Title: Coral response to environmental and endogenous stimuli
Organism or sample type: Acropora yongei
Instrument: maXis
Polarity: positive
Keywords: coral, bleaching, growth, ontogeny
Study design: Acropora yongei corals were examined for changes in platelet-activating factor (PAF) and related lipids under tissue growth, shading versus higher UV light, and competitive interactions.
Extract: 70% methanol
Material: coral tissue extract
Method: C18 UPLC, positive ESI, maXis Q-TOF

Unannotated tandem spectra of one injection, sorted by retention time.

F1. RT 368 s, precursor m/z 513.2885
140.1428	67
143.0890	68
177.1277	64
200.0445	67
237.0742	70
237.1141	59
243.2115	59
249.1410	61
259.0822	59
262.2320	64
267.1307	61
279.1618	65
280.1602	72
294.1856	100
297.1560	59
347.1337	82
386.0634	58
478.2755	58

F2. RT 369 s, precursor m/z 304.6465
104.1079	46
112.9900	66
125.0004	62
131.0045	39
162.9475	46
166.0632	52
174.9491	33
180.9576	81
181.0277	29
184.0750	67
187.1477	29
212.2449	42
213.1091	30
214.9579	29
240.1002	100
245.1486	28
262.9122	32
276.1240	30

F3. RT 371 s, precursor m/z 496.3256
124.9990	33
137.1315	19
173.0746	19
181.0907	15
184.0735	100
221.1143	14
237.1414	16
269.1509	16
295.1829	16
308.2247	14
314.2743	14
360.9203	16
367.1933	16
371.1088	15
381.8552	17
395.1922	16
461.8148	14
493.3422	35

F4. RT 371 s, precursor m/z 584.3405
77.0790	5
105.1121	6
173.1380	5
191.1059	5
209.1165	5
289.1730	5
300.9460	5
301.1842	4
369.1969	6
426.2733	5
454.3624	5
469.2365	5
472.8820	5
481.2623	12
482.2571	7
525.2853	100
526.2866	35
546.2974	5

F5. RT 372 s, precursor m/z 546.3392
104.1066	7
119.0897	6
184.0752	100
185.0780	26
185.1552	8
186.0744	6
286.0813	8
320.9005	5
320.9504	6
335.2174	5
337.1952	6
363.2847	16
407.2803	5
417.1392	6
419.2800	5
437.2066	5
449.7839	6
529.3411	6

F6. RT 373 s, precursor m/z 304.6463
85.1019	25
125.9855	22
131.0003	23
136.9326	66
143.0892	23
158.0271	22
162.9458	31
165.0255	23
167.0437	24
184.0752	100
185.0548	21
220.9343	25
231.9756	21
233.1198	22
234.0871	23
240.9451	24
244.9186	23
257.0757	23

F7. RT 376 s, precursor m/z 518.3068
104.1060	51
105.1083	16
124.0757	8
146.9817	25
184.0782	7
197.1190	7
226.9525	8
305.0948	7
313.2727	17
319.1866	8
445.1510	8
457.2325	7
459.2473	100
460.2479	20
461.2572	13
461.2928	8
462.2593	7
506.0830	8

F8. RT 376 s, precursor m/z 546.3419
104.1047	25
105.1117	10
109.0616	9
114.9673	11
125.0000	11
174.9699	10
184.0754	100
185.0800	18
239.0851	9
253.0225	10
271.2480	11
282.1719	8
343.1842	9
363.2869	9
453.4780	9
476.2963	9
489.3033	9
541.5606	10

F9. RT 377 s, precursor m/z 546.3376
104.1071	46
140.1425	16
146.9833	41
155.0090	16
184.0726	100
185.0787	27
199.1501	17
229.1194	17
258.1084	17
261.1144	21
295.1486	17
328.9600	17
340.2993	18
351.3097	18
363.3040	22
419.0256	22
485.2712	25
485.3043	24

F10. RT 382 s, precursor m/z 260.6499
104.1081	16
112.9903	23
113.0571	15
118.9200	40
124.0204	15
125.0621	14
136.9306	100
154.9433	75
174.9512	30
176.9818	15
180.9574	23
182.9380	15
184.0735	30
206.1505	15
212.9958	18
228.9799	28
231.0516	14
240.0320	26

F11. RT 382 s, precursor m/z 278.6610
103.9804	15
104.1048	13
112.9918	20
118.9214	29
136.9309	100
154.9418	47
172.9523	19
180.9504	16
181.9675	12
184.0748	27
192.9595	44
195.9390	14
210.9675	37
216.9748	13
228.9780	18
240.0310	20
255.0029	15
258.0382	12

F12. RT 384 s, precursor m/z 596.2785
110.0186	7
120.9653	20
146.9814	26
189.9910	5
207.9990	100
209.0018	8
240.1019	5
281.9716	7
301.0001	5
343.0334	6
389.3074	27
390.3085	11
412.2886	10
489.2487	5
509.2729	7
535.2771	7
536.2852	8
541.2370	5

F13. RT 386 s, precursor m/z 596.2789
120.9647	37
135.0837	15
146.9852	13
184.0790	19
207.9993	100
210.0031	17
329.1552	13
369.2327	24
370.0133	14
375.0285	20
382.2171	15
389.3055	46
411.2934	41
467.1937	13
509.2657	30
535.2890	25
536.2833	15
559.2000	17

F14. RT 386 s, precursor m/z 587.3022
104.1062	100
106.0668	49
201.0505	48
215.0163	41
240.0372	45
255.0942	44
260.0545	42
260.0898	42
305.2204	59
319.2261	57
331.1888	50
371.2547	37
376.9130	43
419.0260	63
460.2467	50
504.3399	40
583.0844	40
585.3933	39

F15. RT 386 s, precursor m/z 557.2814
123.1112	26
125.1311	27
137.1362	26
141.1647	19
158.9940	15
221.2268	23
239.2372	96
240.2389	27
257.2486	14
289.2161	17
295.1146	17
313.1006	15
313.2728	100
314.2725	14
371.2393	15
387.2927	24
485.2117	15
539.2712	16

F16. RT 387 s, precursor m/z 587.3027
107.9652	54
144.0644	66
158.9666	42
184.0718	100
223.1406	50
257.1425	45
259.0898	58
266.1105	46
291.1631	61
321.2352	42
371.2092	43
390.8451	59
433.1869	50
439.0846	46
445.2740	61
455.9197	60
459.2361	49
568.1310	43

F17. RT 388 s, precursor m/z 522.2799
106.0641	100
107.0704	24
123.0452	13
124.0755	26
152.1165	14
172.1205	13
181.0856	13
195.0962	15
221.1177	15
271.0845	13
334.8416	13
340.9068	15
341.9144	13
373.2673	15
389.3043	13
441.0969	13
456.8381	14
463.3652	13

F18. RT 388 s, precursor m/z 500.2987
106.0647	100
107.9631	11
124.0761	91
125.0025	23
125.0756	16
157.0627	9
181.0275	22
186.0332	19
197.1865	9
204.0441	47
220.8749	9
260.0702	33
315.1220	9
335.2275	9
362.0786	11
431.2131	10
440.1358	10
466.8758	9

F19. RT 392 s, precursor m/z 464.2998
98.9862	32
110.0989	28
125.0016	25
161.1286	26
201.1120	30
223.1306	33
251.9279	25
275.2441	27
292.3001	100
296.9388	35
310.3056	43
311.8613	25
318.8802	25
361.7705	36
389.3064	26
418.2510	30
419.2325	27
446.3025	31

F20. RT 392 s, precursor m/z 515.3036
104.1041	80
132.1033	56
140.0742	48
170.9966	49
185.0380	100
203.0508	46
209.1270	51
233.1828	44
267.1464	43
279.1612	46
295.8806	46
301.1690	40
338.1482	52
365.1403	45
377.2564	45
386.1603	41
419.8610	43
431.2783	58

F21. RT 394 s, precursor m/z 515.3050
90.9757	100
98.0679	66
122.0667	64
128.9534	75
140.0673	82
149.1096	69
185.0463	89
195.1376	70
203.0137	75
207.0058	89
239.0423	63
266.1458	77
315.9100	93
344.8752	75
380.8798	77
418.2889	64
451.2355	71
467.8133	81

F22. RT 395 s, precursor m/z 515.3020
104.1083	65
134.0725	71
135.1115	69
180.0665	69
221.1470	63
223.9377	65
231.0199	68
233.9953	100
249.0686	68
341.1526	61
371.2241	69
388.1737	64
396.2931	75
411.2488	60
420.2042	83
429.2932	69
449.8078	71
513.3130	73

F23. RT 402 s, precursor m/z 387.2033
111.0283	10
111.0430	11
123.0382	7
130.9998	8
163.1588	10
197.1972	11
200.9176	7
229.0831	8
255.1129	11
262.2572	10
275.8393	11
302.1541	8
305.9297	9
322.3195	8
324.3243	100
325.3294	31
343.2542	9
356.1755	7

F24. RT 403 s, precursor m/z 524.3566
105.0343	11
158.9639	13
169.1644	10
184.0739	100
185.0775	10
185.1357	12
203.0676	11
211.1122	10
235.1048	11
239.0547	12
240.9200	10
257.0625	10
307.1672	11
311.0265	10
321.1813	12
339.8673	10
379.1690	11
482.9831	12

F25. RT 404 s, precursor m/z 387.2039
95.0465	10
111.1186	12
121.0617	12
175.0307	11
182.8976	10
234.8972	12
235.9294	11
267.2736	11
267.8466	12
269.1347	10
299.1274	35
300.1169	17
300.1514	10
324.3270	100
324.7254	10
325.3293	53
326.3394	12
333.0517	11

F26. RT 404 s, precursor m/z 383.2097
92.0610	19
109.0618	15
130.1563	15
139.0774	14
139.1079	21
141.0725	14
144.9733	15
145.9984	14
153.0529	17
161.0963	14
174.0946	17
184.0568	16
191.1217	17
211.1352	18
224.0687	15
324.3264	100
325.3275	34
355.1625	15

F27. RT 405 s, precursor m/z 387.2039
109.1012	16
129.0664	10
136.0917	11
137.1315	14
141.0748	14
145.1027	11
159.0566	12
164.0779	13
248.9617	11
272.9286	16
273.1818	11
286.3092	11
297.1865	14
300.9241	12
301.1451	16
324.3254	100
325.3269	30
367.2314	10

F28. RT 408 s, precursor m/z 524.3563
104.1067	35
124.9994	5
184.0740	100
185.0775	11
258.1129	12
341.3048	9
447.2773	4
506.3554	6

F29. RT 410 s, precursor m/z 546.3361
104.1064	39
146.9859	14
169.0788	16
175.1464	16
184.0731	34
315.2345	14
339.1591	15
341.3021	35
366.8728	18
444.2430	13
461.2590	21
462.2648	22
473.3259	14
487.2793	100
488.2805	36
489.2000	15
506.3832	14
544.3293	13

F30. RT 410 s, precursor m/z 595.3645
107.9650	74
121.1011	79
125.0219	100
147.1113	79
181.0852	71
237.0033	74
329.1224	66
347.8862	71
373.2395	99
393.8124	70
407.1782	73
426.2914	81
487.2826	81
487.8319	77
496.1751	71
497.2706	84
510.2510	84
519.3566	84

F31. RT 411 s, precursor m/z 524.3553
104.1075	23
124.9999	5
143.0056	6
155.0126	6
165.0892	6
173.0211	7
175.0835	5
181.0881	5
184.0739	100
185.0739	10
239.1317	6
240.0928	6
265.9739	6
293.1284	6
333.2408	6
341.3059	22
342.3130	10
506.3627	13

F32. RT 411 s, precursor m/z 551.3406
153.1342	52
154.0567	51
165.0815	62
184.0733	100
223.0452	74
228.9299	46
239.0578	51
256.9508	54
291.2267	47
298.9150	52
305.1441	47
352.0678	46
365.2056	50
366.8505	46
461.2685	52
461.3492	52
463.1420	47
549.3096	60

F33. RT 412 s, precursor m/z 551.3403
105.0323	75
158.9689	76
184.0732	88
212.1486	82
232.1207	82
237.1476	78
280.2000	76
283.0455	100
334.2478	99
335.1836	78
345.2672	85
355.2827	79
363.2680	75
378.9094	79
382.3222	76
403.0887	87
418.8876	81
444.2997	85

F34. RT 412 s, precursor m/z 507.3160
153.1293	71
158.9614	69
162.1463	74
220.9369	76
237.1139	69
277.1083	70
278.8524	71
285.8886	100
290.1103	70
305.2100	73
307.1323	79
328.0766	84
333.8186	74
336.8069	68
373.2322	70
407.2308	74
447.2536	70
505.3415	88

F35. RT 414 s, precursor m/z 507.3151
109.0971	44
135.0027	100
145.1076	59
149.0999	58
179.1010	58
249.0906	61
293.2100	46
326.8700	63
347.2595	59
389.3037	50
409.1768	45
421.8948	46
433.2028	52
445.2397	55
447.2872	53
469.2521	52
487.3270	51
491.2229	49

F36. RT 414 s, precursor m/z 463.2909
155.0166	49
155.0735	83
156.0714	54
229.2039	55
270.3146	50
294.1444	61
294.3169	100
337.1758	100
345.1081	47
359.1757	64
360.2552	46
373.1591	53
397.1888	49
403.3524	60
425.1549	50
461.3138	64
461.3284	50
461.3417	75

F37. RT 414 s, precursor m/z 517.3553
104.1076	49
107.9713	44
117.0553	37
132.1002	41
158.9689	45
168.1099	53
169.0867	47
184.0730	100
192.0390	37
237.1077	42
289.2262	44
293.1316	44
305.2065	42
339.0788	71
349.2465	40
349.3134	40
490.8260	40
515.3317	48

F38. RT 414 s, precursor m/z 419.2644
107.0818	61
107.9713	62
123.0781	59
127.1136	68
142.0575	53
148.9323	68
149.1340	51
204.0471	75
217.1226	52
231.0576	78
273.1491	54
281.1669	51
330.1633	53
333.1534	62
347.2410	61
360.2213	58
401.2647	56
417.2935	100

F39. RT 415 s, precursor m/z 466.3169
155.0091	9
294.3164	100
295.3196	33
296.3323	7
312.3258	26
313.3287	5
392.2920	10

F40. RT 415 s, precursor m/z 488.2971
120.9651	10
145.9964	10
176.9947	58
177.9923	5
179.9972	6
195.0040	6
249.1883	6
360.1235	6
365.3033	18
383.0584	7
401.2174	8
427.2592	18
428.2571	9
445.2691	100
446.2719	22
447.2730	11
461.2426	7
479.2860	6

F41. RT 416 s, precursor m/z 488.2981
120.9662	9
145.9978	10
146.0271	7
176.9918	89
177.9973	11
195.0032	9
210.9688	6
359.2462	6
365.3041	13
419.1926	8
427.2600	15
428.2653	10
445.2085	8
445.2697	100
446.2733	39
446.3127	9
447.2702	8
461.2306	7

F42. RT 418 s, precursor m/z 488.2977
97.0238	5
120.9647	12
176.9916	54
195.0019	24
220.0346	5
237.8920	6
319.2248	5
342.1812	5
365.2951	10
396.2518	5
402.3083	5
427.2617	16
445.2667	100
445.3306	7
446.2719	27
447.2643	13
479.2487	10
486.2800	5

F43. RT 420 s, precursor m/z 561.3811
125.0971	63
133.0988	53
158.9581	53
173.0790	70
175.1483	54
176.9932	53
184.1072	60
195.0025	100
255.1534	55
269.0355	51
270.0483	54
327.2067	66
391.2361	55
405.2953	52
425.3130	58
457.3798	60
475.3221	51
558.3646	86

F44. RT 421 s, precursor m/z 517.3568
178.1271	73
193.0438	67
206.1072	88
226.9508	100
235.0279	82
259.0728	60
259.1721	64
282.9946	58
286.3053	65
336.1891	62
355.1543	52
429.2303	57
429.3252	58
460.3182	60
465.2760	52
497.2478	64
515.1848	60
515.3699	99

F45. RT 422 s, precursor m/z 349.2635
107.0861	13
109.1014	6
111.0789	7
119.0932	6
122.0735	10
123.0805	28
135.0815	6
135.1236	6
137.0944	6
145.1054	6
146.9331	6
179.1438	100
180.1493	14
192.1496	6
204.0758	6
265.1421	7
294.2302	9
333.1793	6

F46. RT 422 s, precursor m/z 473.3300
132.9848	84
139.1433	71
205.0465	65
218.0946	68
226.9500	64
251.1620	67
261.2179	62
276.8855	81
284.1552	100
292.2161	84
293.1797	62
298.0591	61
325.2425	72
383.8730	68
397.1338	83
399.1273	62
471.2984	61
471.3464	68

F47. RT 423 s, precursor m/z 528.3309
106.0647	63
107.0691	30
107.9652	7
111.0831	7
124.0751	100
125.0018	15
181.0264	12
186.0322	9
202.0680	8
204.0436	32
209.0787	8
215.0575	9
226.9381	7
260.0677	21
261.0713	8
314.1902	7
374.3541	7
434.3724	7

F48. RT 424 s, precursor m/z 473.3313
107.9694	67
111.0034	54
159.9669	72
164.0763	67
184.9005	54
191.9235	70
211.0950	52
211.1500	54
222.9949	57
237.1112	55
280.8737	100
283.8635	54
295.0843	67
371.2591	70
371.3089	73
387.3395	65
394.2401	56
455.2064	63

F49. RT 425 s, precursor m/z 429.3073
107.9691	69
125.0598	70
129.0686	69
155.0858	66
158.9658	100
161.0936	66
179.0742	70
194.0907	75
203.1042	70
209.0724	95
221.1142	66
242.9193	66
257.9308	66
311.2919	70
319.1262	78
370.2082	66
411.2483	90
427.2253	94

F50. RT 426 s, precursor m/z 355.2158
106.0685	37
109.0988	37
117.0695	64
120.0801	40
129.0698	64
133.1024	37
134.0956	100
135.0763	37
135.1156	40
143.0800	41
145.0997	38
170.1151	43
174.1244	40
184.0697	40
186.1275	39
270.1599	50
296.1470	42
310.9201	40

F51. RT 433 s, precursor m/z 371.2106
111.0449	11
111.0784	13
119.0856	12
120.0758	11
125.0662	11
135.0995	13
145.1023	13
159.0821	11
162.1306	11
164.0788	17
169.0784	13
178.0951	11
194.0792	11
200.0522	12
245.1150	100
246.1162	13
251.1609	11
315.1525	13

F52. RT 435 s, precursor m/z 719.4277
165.0786	10
184.0782	24
214.1327	10
245.1158	100
295.1895	10
327.1503	10
329.2130	10
347.1923	9
353.2107	10
360.8443	9
369.1870	17
369.2304	22
370.1966	9
371.1861	51
371.2188	73
372.1928	20
372.2176	29
373.2387	10

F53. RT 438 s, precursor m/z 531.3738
106.0644	74
123.0335	85
125.0617	83
132.9888	98
135.0578	83
193.0602	79
200.9454	92
219.0999	85
250.9117	88
282.9106	83
297.1788	83
314.9511	83
343.2609	70
369.2277	91
426.7924	71
429.1721	70
449.3336	80
473.3161	100

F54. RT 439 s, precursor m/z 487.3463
121.0570	33
123.0358	40
131.0816	33
139.0019	37
147.1207	34
191.0717	36
209.0403	34
263.2020	43
275.0989	36
353.2111	33
367.1935	100
368.1863	53
369.1590	35
403.2909	50
405.2360	32
405.7890	32
427.2039	33
472.3339	45

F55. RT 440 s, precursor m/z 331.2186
91.0525	30
95.0855	30
105.0705	51
107.0482	66
109.0665	25
117.0709	27
119.0843	83
131.0852	22
133.1001	33
143.0870	28
144.0926	19
145.1024	20
147.0827	24
148.0779	19
155.0807	19
158.1000	19
161.0974	100
213.1349	19

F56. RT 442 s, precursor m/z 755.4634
151.1016	22
257.1483	21
353.0388	18
353.2075	100
354.2150	59
355.2251	33
399.9101	18
403.4959	17
405.2889	20
422.3033	35
423.2690	21
425.2697	23
443.2343	19
453.2539	19
472.3911	25
482.3616	20
525.1666	19
576.1173	19

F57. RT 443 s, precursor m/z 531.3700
104.1123	90
138.0677	83
150.1321	100
184.0595	68
186.0303	71
251.0891	71
263.1284	84
278.9055	78
359.1455	70
363.2949	70
377.2723	70
392.2346	67
409.1527	75
423.0156	83
462.8205	70
473.2988	94
475.3591	89
529.3551	94

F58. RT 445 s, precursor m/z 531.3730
97.0319	60
125.0175	75
137.0568	77
150.1271	64
194.9595	58
200.9798	71
212.0846	65
237.1137	66
261.1852	73
267.0490	95
268.2634	71
324.8399	62
374.1667	78
417.2716	66
430.7537	60
455.8294	100
528.3549	65
529.3465	100

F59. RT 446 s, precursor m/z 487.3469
177.0877	45
214.9928	75
247.1906	70
277.1831	49
311.2614	47
315.1180	56
320.9028	45
331.0605	56
331.2634	100
334.9829	52
375.2647	56
402.7169	49
427.2419	45
432.2173	47
445.2689	55
485.0667	47
485.3298	49
485.3604	70

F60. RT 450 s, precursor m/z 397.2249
95.0813	31
112.0877	38
149.0633	31
151.0722	36
165.0530	34
168.0968	32
171.0128	37
175.0177	34
175.0647	41
208.2156	31
223.1191	34
240.1324	39
259.1306	32
271.1287	100
272.1431	67
285.1079	32
309.1650	37
341.1801	92

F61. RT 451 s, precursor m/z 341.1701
107.0837	82
111.9815	86
124.9929	52
131.0864	100
157.0174	79
159.0810	60
161.0253	54
171.0538	54
173.1320	64
183.0303	71
184.0358	68
193.0587	79
202.0612	54
224.1607	58
227.0543	73
233.0886	62
239.1743	66
241.0771	80

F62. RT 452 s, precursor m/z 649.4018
243.1707	13
342.1713	14
345.1650	11
347.1957	100
347.2556	11
348.1995	37
348.3097	11
362.9307	11
365.1838	11
400.2446	11
404.8525	11
430.1676	12
513.1459	13
575.3063	23
609.3677	16
635.3312	24
647.4893	12
649.4092	14

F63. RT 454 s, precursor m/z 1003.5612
164.0798	15
193.0876	6
215.1396	8
218.0974	4
245.1142	49
246.1201	8
355.2225	12
356.2326	6
373.2339	100
374.2382	29
375.2439	5
653.3425	14
654.3496	7

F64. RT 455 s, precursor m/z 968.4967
248.1709	13
265.9670	13
334.1819	12
335.1868	23
335.2218	13
335.2552	22
337.2731	20
338.1046	10
338.2800	12
374.2436	14
521.3744	11
574.8139	11
653.3439	100
653.8444	40
654.3450	27
655.3612	13
820.7405	15
885.3658	15

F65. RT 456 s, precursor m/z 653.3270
135.0027	40
224.1432	42
226.9514	46
239.0946	46
292.2463	40
313.1675	39
324.1877	41
403.4922	38
446.2061	39
532.3289	52
533.3441	41
542.2607	59
575.3144	86
591.3512	55
593.3215	48
594.3221	45
635.3355	100
636.3411	38

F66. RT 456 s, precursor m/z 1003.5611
164.0833	42
165.0839	7
193.0821	12
199.1053	8
205.0872	12
215.1423	24
232.1430	9
245.1172	11
355.2277	16
356.2316	9
373.2351	100
373.3205	7
374.2382	23
375.2372	11
437.2217	7
653.3361	11
654.3450	18
932.0493	8

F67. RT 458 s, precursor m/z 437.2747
178.0876	13
184.0811	13
220.9250	12
221.1232	12
237.0403	14
243.0467	14
247.1626	13
266.2854	15
305.1717	13
305.9092	13
316.1577	13
349.2019	35
373.2359	13
378.3284	13
403.2850	100
404.2867	29
405.2796	13
408.2715	13

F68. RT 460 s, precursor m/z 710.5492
163.0701	5
226.9558	5
305.1927	5
319.9021	6
350.8961	5
355.2241	100
356.2273	29
357.2398	8
378.2937	6
378.3329	61
379.2249	30
379.3374	19
380.2263	14
387.2763	5
442.8353	5
486.1548	6
579.3852	5
633.4780	6

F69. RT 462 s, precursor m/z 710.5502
105.0710	14
226.9453	12
333.2769	13
338.3022	12
353.2074	14
355.2241	100
356.2307	36
368.9000	12
377.1540	14
378.3345	76
379.2341	47
379.3448	21
380.2533	31
380.3426	16
383.2604	14
419.8655	16
649.3798	12
708.4712	17

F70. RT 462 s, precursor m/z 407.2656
105.0689	48
134.1162	70
135.0050	45
149.0205	34
156.0764	42
167.0974	41
205.0506	48
224.9096	38
281.1730	54
281.2236	41
295.1549	100
296.1594	75
297.1604	35
304.8693	45
318.1815	42
359.2321	34
387.2214	44
400.8820	34

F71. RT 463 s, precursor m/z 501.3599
168.9444	77
226.9503	100
238.9254	72
246.9436	100
251.1332	86
252.2762	77
276.1570	82
336.1241	72
354.8701	70
385.1720	82
392.2819	70
419.2623	97
422.2260	82
435.2100	86
442.2757	84
445.3340	88
451.9375	70
485.3279	89

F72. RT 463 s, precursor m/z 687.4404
137.0616	16
233.0251	13
275.1096	15
308.1654	16
309.0360	17
309.1339	13
343.2215	17
355.2216	100
356.2285	17
357.2209	13
407.2843	13
418.8467	18
439.2215	15
463.8572	18
530.8926	17
615.3366	16
617.3475	14
685.4683	15

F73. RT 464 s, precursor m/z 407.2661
99.0420	12
105.1057	14
128.0352	17
149.0280	16
165.0532	13
169.0452	15
192.1769	15
212.0442	15
232.9249	12
242.9195	13
281.1034	12
281.1719	50
282.1738	19
293.1929	12
295.1505	100
296.1571	17
349.1423	12
373.2935	14

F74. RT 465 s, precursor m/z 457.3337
95.0892	98
189.1650	59
230.9275	87
251.1395	70
260.8895	77
265.7012	85
294.1410	82
299.1179	80
301.0865	100
313.2127	70
314.1367	75
331.2128	79
351.0637	95
369.9328	56
390.9074	74
399.2181	74
401.2806	61
419.2867	62
